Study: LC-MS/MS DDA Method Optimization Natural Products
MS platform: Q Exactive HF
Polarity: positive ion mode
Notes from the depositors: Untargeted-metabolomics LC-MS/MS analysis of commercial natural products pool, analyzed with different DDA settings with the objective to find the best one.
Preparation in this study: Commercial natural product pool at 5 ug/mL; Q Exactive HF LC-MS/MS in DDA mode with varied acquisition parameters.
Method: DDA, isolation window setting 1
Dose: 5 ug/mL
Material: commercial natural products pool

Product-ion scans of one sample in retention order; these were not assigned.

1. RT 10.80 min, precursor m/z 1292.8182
Large (>20%): m/z 1112.743, 1134.725, 1224.831
Small (<20%): m/z 136.087, 646.424, 787.534, 886.593, 1084.749, 1196.839, 1206.817

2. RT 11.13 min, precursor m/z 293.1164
Large (>20%): m/z 74.097, 141.070, 142.073, 217.874
Small (<20%): m/z 54.958, 57.071, 80.091, 120.001, 136.900, 262.939

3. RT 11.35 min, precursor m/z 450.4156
Large (>20%): m/z 74.097
Small (<20%): m/z 57.071, 77.904, 94.088, 216.979, 217.005, 303.327, 370.301, 390.781, 417.691

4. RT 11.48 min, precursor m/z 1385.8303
Large (>20%): m/z 675.407, 693.417
Small (<20%): m/z 461.287, 479.297, 501.318, 581.380, 599.392, 657.397

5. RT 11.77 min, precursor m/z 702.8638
Large (>20%): m/z 90.977, 158.964, 226.952
Small (<20%): m/z 89.060, 294.939, 362.926

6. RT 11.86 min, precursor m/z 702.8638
Large (>20%): m/z 90.977, 158.964, 226.952
Small (<20%): m/z 89.060, 303.338, 362.924

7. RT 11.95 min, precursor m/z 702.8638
Large (>20%): m/z 90.977, 158.964, 226.952
Small (<20%): m/z 89.060, 125.097, 216.991, 217.017, 294.938, 303.337, 362.925

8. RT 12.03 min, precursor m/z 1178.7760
Large (>20%): m/z 90.977, 158.964, 226.951, 362.925, 430.913
Small (<20%): m/z 294.938, 498.900, 566.884, 657.643, 788.544

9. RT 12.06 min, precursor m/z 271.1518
Large (>20%): m/z 135.003, 271.152
Small (<20%): m/z 53.918

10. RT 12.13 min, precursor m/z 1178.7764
Large (>20%): m/z 90.977, 158.964, 226.952, 362.927, 430.913
Small (<20%): m/z 226.926, 294.939, 303.314, 498.901, 566.887

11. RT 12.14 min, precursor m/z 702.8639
Large (>20%): m/z 90.977, 158.964, 226.952
Small (<20%): m/z 294.939, 362.925

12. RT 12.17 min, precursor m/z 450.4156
Large (>20%): m/z 74.097
Small (<20%): m/z 64.978, 209.973, 303.313
